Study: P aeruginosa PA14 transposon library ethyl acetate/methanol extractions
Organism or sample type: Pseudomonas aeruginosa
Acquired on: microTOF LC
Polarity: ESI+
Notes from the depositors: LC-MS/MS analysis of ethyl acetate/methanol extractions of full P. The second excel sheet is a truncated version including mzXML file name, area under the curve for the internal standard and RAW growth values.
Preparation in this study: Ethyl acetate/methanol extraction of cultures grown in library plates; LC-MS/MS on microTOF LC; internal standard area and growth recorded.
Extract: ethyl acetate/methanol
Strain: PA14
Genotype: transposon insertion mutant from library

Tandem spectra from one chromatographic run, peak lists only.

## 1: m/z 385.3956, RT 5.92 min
strong (>30%): 324.3269
medium (5-30%): 84.0790 119.0864 217.1221 325.3314 326.3321 337.3086 368.2971
weak (<5%): 111.0875 382.3489

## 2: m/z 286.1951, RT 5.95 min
strong (>30%): 175.0650 186.0566 188.0741
medium (5-30%): 146.0627 147.0689 174.0694 176.0630 177.0506 187.0602 200.0742

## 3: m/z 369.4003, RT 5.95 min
strong (>30%): 324.3260
medium (5-30%): 72.0914 86.0954 123.1193 325.3296 340.2412 343.2577
weak (<5%): 175.0632 251.1572 267.2667

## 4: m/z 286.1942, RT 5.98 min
strong (>30%): 174.0516 175.0640 186.0555 188.0694
medium (5-30%): 146.0611 159.0527 176.0722 187.0603 201.0790 284.3353

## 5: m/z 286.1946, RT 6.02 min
strong (>30%): 175.0639 186.0543 188.0732
medium (5-30%): 104.0548 174.0555 187.0572 198.0891 201.1871 202.0831 268.1847

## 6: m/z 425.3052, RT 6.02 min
strong (>30%): 83.0826 250.9656 283.2653 289.0088 329.2102 340.3239 344.1325 366.3182 422.3545 422.4462

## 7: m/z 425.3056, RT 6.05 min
strong (>30%): 192.9813 201.9826 267.1511 281.9782 289.0094 307.0323 311.2910 333.9907 348.1628 383.2451

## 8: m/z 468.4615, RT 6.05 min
strong (>30%): 368.3549
medium (5-30%): 80.9466 102.0936 128.1120 151.0917 152.1827 267.0886 311.2920 328.3188 369.3548

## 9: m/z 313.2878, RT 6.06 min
strong (>30%): 123.0835 146.0575 158.0568 172.9019 175.0665 186.0539 189.0699 198.0972 214.0889 296.3406

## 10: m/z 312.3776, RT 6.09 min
strong (>30%): 75.0264 114.0556 148.1213 175.0657 176.0157 188.0745 199.0671 202.0821 203.1345 304.2908

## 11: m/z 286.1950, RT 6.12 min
strong (>30%): 175.0640 186.0552 188.0743 201.0781
medium (5-30%): 146.0578 147.0735 189.0528 200.1041 202.0877 253.1406

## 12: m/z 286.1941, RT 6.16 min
strong (>30%): 175.0616 186.0567 188.0699
medium (5-30%): 104.0544 146.0577 146.1270 184.0749 189.0678 202.0820 284.3274

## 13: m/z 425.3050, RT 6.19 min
strong (>30%): 97.1007 191.9732 289.0132 326.2663 334.0024 340.3341 363.2609 405.2258 406.3428
medium (5-30%): 333.0013

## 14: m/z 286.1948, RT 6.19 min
strong (>30%): 146.0625 175.0653 176.0720 186.0554
medium (5-30%): 187.0527 188.0721 196.0660 214.0889 244.1309 284.3439

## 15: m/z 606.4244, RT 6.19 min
strong (>30%): 144.0769 160.0100 188.0984 199.1032 264.0970 278.7231 325.2195 326.2778 350.3188 604.4012

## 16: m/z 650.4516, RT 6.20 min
strong (>30%): 123.0340 133.0867 144.0845 153.1356 173.0863 325.2539 353.1160 375.2761 595.3494 648.4501

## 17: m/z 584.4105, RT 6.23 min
strong (>30%): 89.0564 134.0960 169.0495 237.1351 296.1956 313.2170 545.3566 563.3616 581.3801 581.5270

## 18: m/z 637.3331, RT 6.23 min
strong (>30%): 337.0216 393.0861 525.1757 581.2436
medium (5-30%): 147.1171 239.0497 338.0302 469.1186 526.1852 582.2549

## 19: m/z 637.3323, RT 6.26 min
strong (>30%): 337.0231 393.0842 525.1728 581.2391
medium (5-30%): 147.1209 394.0939 469.1185 526.1717 582.2408 583.2469

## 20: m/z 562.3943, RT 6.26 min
strong (>30%): 107.0795 135.1162 164.1481 177.1005 181.1604 191.1700 193.1935 235.1659 335.1793 341.1100

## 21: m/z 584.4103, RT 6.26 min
strong (>30%): 89.0631 102.0677 239.1609 286.1781 298.1949 299.2194 313.0923 351.1896 385.2167 501.3295

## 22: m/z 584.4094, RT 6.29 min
strong (>30%): 111.1136 201.1315 239.1637 314.2145 368.3461 369.2738 385.2149 386.2265 437.3172 438.3235

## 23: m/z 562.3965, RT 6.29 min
strong (>30%): 163.1521 181.1610 199.1700 221.1429 559.4564
medium (5-30%): 140.0729 153.1352 288.1871 376.3093 397.2580

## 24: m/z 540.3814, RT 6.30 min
strong (>30%): 89.0592 102.0676 144.0765 222.9542 247.1315 255.0496 337.1776 435.2198 467.2082 537.3470

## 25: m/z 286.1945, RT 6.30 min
strong (>30%): 147.0680 175.0615 176.0756 186.0542 187.0598 188.0672
medium (5-30%): 130.0669 132.0809 137.1389 272.1956

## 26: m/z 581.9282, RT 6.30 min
strong (>30%): 96.9247 239.1670 286.1780 288.1979 311.2984 331.1769 368.3401 369.3088 385.2223 400.8103

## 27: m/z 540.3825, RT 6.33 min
strong (>30%): 144.0769 159.0842 200.1479 234.2192 265.2792 274.1346 283.2713 286.1747 314.2783 485.3476

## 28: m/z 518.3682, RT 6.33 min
strong (>30%): 89.0628 229.1935 234.1802 377.2049 421.2138 448.2687 455.3272 497.3425 516.3925
medium (5-30%): 515.3852

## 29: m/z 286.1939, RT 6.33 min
strong (>30%): 175.0653 186.0574 188.0746
medium (5-30%): 146.0652 147.0740 158.0604 187.0577 189.1664 201.0837 272.2068

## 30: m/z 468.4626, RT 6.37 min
strong (>30%): 311.2988 312.2881 368.3589
medium (5-30%): 102.1003 163.1133 169.0850 266.1525 328.3189 329.3279 369.3692

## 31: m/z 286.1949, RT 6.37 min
strong (>30%): 175.0668 186.0550 188.0694 272.2073 273.2100
medium (5-30%): 174.0608 176.0679 189.0823 214.0893 246.8321

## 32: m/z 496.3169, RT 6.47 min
strong (>30%): 95.0888 162.0968 191.1147 239.0922 247.2321 251.0451 269.1236 284.1334 321.1857 343.1736

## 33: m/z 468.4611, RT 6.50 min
strong (>30%): 311.2961 368.3521
medium (5-30%): 97.1071 312.2979 314.1112 316.1004 328.3198 329.3363 369.3641 442.3643

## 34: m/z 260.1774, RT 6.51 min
strong (>30%): 147.0673 175.0613 188.0772
medium (5-30%): 92.0618 144.0464 145.0503 146.0611 158.0607 186.0546 202.0830

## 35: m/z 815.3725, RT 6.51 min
strong (>30%): 172.1148 439.1320 441.1298
medium (5-30%): 116.0554 211.0873 285.0290 382.0610 440.1396 442.1403 496.2916

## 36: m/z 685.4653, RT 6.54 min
strong (>30%): 166.0571 168.0095 175.0800 284.2817 287.2697 327.2140 403.3944 430.1839 439.1938 609.3834

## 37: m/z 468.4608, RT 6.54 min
strong (>30%): 311.2939 368.3580 369.3644
medium (5-30%): 71.0883 85.0636 102.0898 172.1741 199.1488 328.3190 370.3668

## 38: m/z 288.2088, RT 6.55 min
strong (>30%): 175.0669 186.0622 188.0714 286.1807
medium (5-30%): 146.0580 174.0562 176.0590 187.0588 191.2327 202.0919

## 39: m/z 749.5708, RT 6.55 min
strong (>30%): 385.2310 386.2362
medium (5-30%): 177.1014 276.1230 382.2986 387.2467 388.3166 545.3434 690.5110 716.5626

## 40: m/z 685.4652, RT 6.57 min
strong (>30%): 177.1162 180.1254 184.1770 327.2320 328.0888 374.3146 394.3054 496.2924 519.3008 553.3355

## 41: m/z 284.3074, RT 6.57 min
strong (>30%): 175.0663 186.0564
medium (5-30%): 120.0619 130.1257 135.1168 146.0620 148.0753 155.0666 188.0726 214.2107

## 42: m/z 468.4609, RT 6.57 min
strong (>30%): 311.2939 328.3197 368.3535
medium (5-30%): 102.0896 188.9916 312.3078 314.1142 369.3590 370.3588 466.5293

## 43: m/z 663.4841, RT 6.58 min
strong (>30%): 439.2034 495.2669 551.3308 661.4905
medium (5-30%): 440.1980 496.2782 552.3361 607.3963 608.3807 663.4867

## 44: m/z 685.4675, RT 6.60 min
strong (>30%): 171.0213 310.1339 325.2770 335.8689 365.1830 431.1880 436.2720 496.2680 497.2624 553.3342

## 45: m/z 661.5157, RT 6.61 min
strong (>30%): 383.1424 439.1969 495.2664 496.2647 551.3315 552.3319 607.3874
medium (5-30%): 307.1086 440.1981 608.3928

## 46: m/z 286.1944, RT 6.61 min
strong (>30%): 146.0652 172.0816 175.0656 186.0566 187.0545 188.0704
medium (5-30%): 133.0809 147.0670 151.1152 183.0624

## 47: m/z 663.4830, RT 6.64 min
strong (>30%): 383.1411 439.2023 495.2644 551.3225 552.3248 607.3965
medium (5-30%): 327.0725 440.2070 496.2705 661.4909

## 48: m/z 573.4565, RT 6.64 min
strong (>30%): 185.1556 245.1426 288.1946 311.2916 315.0703 354.8315 385.2699 389.2335 528.2863 555.3760

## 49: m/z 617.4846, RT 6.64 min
strong (>30%): 73.0359 161.1330 177.1182 210.0793 230.1212 260.1555 289.1738 372.2208 381.3017

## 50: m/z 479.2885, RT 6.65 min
strong (>30%): 117.0569 123.0766 197.0672 216.1178 265.0825 286.0175 441.1322 452.3136 453.2766 476.4127

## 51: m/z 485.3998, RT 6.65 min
strong (>30%): 161.1330 315.2287 326.3130 371.8029 386.2589

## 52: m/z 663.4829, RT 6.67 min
strong (>30%): 439.2035 495.2666 551.3286 607.3865
medium (5-30%): 327.0764 383.1418 440.2052 496.2683 552.3295 608.3872

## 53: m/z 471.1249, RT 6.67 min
strong (>30%): 172.1149
medium (5-30%): 116.0547 118.0520 173.1203 286.0371 311.2853 368.3466 369.3553 426.8453 469.4279

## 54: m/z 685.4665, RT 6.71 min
strong (>30%): 69.0556 146.0886 166.0898 188.1075 239.1520 354.3076 362.0357 383.1461 497.2781 608.3971

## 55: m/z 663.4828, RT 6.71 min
strong (>30%): 383.1410 439.2032 495.2644 551.3296 607.3904
medium (5-30%): 327.0779 440.2109 496.2708 552.3367 553.3312

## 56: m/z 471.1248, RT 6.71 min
strong (>30%): 172.1185
medium (5-30%): 102.0938 116.0523 173.1200 174.1240 286.0391 368.3557 453.3989 468.3545 468.4593

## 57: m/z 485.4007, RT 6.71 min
strong (>30%): 287.8747 302.2049 401.3611 445.2653 460.1009 482.4032 483.4547

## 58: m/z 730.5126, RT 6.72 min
strong (>30%): 685.4369 686.4365 687.4465
weak (<5%): 688.4528 689.4741

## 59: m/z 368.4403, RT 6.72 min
strong (>30%): 95.0891 163.1499 208.2082 244.7337 324.3261 366.3173

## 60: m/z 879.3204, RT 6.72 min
strong (>30%): 172.1169 471.1051 473.1015
medium (5-30%): 116.0561 472.1071
weak (<5%): 286.0379 474.1025
